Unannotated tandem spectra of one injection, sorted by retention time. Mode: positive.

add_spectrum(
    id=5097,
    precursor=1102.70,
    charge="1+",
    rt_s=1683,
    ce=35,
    peaks=[(665.32,100),(666.27,85),(1084.55,54),(648.34,39),(647.17,35),(486.27,29),(485.27,28),(1044.48,25),(892.48,17),(1083.59,14),(504.21,10),(971.31,10),(608.33,9),(607.38,9),(339.28,6),(1043.55,6),(505.23,5),(1074.55,5),(834.88,5),(599.30,5),(633.14,4),(893.37,4),(487.21,4),(891.35,4),(874.69,4),(632.31,4),(535.92,4),(372.36,4)]
)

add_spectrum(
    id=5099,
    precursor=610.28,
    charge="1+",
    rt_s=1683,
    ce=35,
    peaks=[(448.22,100),(397.26,98),(577.35,24),(398.26,24),(449.31,22),(436.14,15),(195.15,14),(368.12,11),(365.21,10),(578.32,9),(236.20,8),(366.28,4),(437.25,4),(369.24,3),(592.30,3),(380.25,2),(174.16,2),(224.23,2),(336.25,2),(404.29,2),(591.19,2),(560.22,2),(434.22,2),(192.24,1),(348.26,1),(242.27,1),(413.28,1),(354.27,1)]
)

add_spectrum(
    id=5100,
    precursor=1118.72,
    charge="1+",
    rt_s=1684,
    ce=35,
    peaks=[(1086.78,100),(779.35,74),(931.43,56),(631.48,42),(776.30,34),(794.33,34),(791.94,33),(1091.46,18),(877.60,18),(1118.85,12),(1073.30,8)]
)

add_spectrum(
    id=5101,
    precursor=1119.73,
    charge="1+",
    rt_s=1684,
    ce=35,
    peaks=[(426.44,100),(1093.99,98),(1055.77,58),(1057.47,58),(677.51,57),(795.22,55),(910.33,47),(520.64,44),(875.45,16),(1075.50,16)]
)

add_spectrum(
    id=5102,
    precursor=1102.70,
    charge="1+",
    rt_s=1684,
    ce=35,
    peaks=[(665.26,100),(666.25,78),(1084.59,33),(647.30,30),(648.33,21),(485.24,19),(1044.47,17),(1083.67,15),(486.30,14),(892.40,10),(1043.43,10),(607.20,9),(891.41,7),(971.46,6),(608.36,6),(391.19,5),(514.36,4),(874.65,4),(989.55,4),(339.15,4),(599.38,3),(487.15,3),(504.27,3),(746.30,3),(1074.58,3),(875.36,3),(970.48,3),(505.26,3)]
)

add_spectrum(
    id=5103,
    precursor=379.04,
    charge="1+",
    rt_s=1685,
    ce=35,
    peaks=[(310.98,100),(309.97,31)]
)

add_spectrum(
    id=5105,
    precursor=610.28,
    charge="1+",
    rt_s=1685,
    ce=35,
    peaks=[(397.27,100),(448.24,98),(449.20,25),(398.24,24),(577.31,22),(436.17,14),(195.11,14),(368.24,12),(365.22,11),(578.42,9),(236.28,7),(366.27,5),(591.61,3),(434.22,3),(592.33,3),(437.28,3),(174.21,3),(336.32,2),(224.27,2),(348.20,2),(369.35,2),(380.32,2),(413.33,1),(192.14,1),(354.25,1),(196.08,1),(237.29,1),(593.37,1)]
)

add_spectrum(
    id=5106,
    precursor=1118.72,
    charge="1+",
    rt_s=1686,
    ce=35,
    peaks=[(1100.34,100),(1013.20,70),(1006.61,35)]
)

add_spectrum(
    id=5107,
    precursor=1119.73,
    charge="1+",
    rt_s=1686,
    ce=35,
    peaks=[(1091.87,100),(911.97,76),(707.34,43),(614.74,43),(999.22,43),(882.51,30),(377.82,29),(834.60,29),(930.52,18)]
)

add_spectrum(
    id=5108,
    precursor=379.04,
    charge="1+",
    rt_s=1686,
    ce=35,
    peaks=[(310.96,100),(309.92,30)]
)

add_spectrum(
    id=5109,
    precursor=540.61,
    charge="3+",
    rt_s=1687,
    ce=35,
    peaks=[(512.52,100),(522.53,93),(409.15,70),(729.18,62),(480.81,46),(513.40,40),(253.15,39),(507.00,38),(502.90,36),(412.52,34),(652.27,30),(496.84,28),(377.04,28),(484.26,27),(460.06,19),(277.23,18)]
)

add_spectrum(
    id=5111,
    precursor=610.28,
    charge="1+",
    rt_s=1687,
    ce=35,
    peaks=[(448.24,100),(397.22,95),(398.29,29),(449.26,27),(577.27,24),(195.17,16),(436.20,14),(368.18,11),(365.27,10),(578.32,9),(236.21,7),(366.28,4),(437.27,3),(369.27,2),(592.32,2),(591.42,2),(174.23,2),(224.25,2),(434.25,2),(413.33,2),(336.46,1),(380.25,1),(348.30,1),(354.25,1),(580.16,1),(192.22,1),(404.23,1),(237.24,1)]
)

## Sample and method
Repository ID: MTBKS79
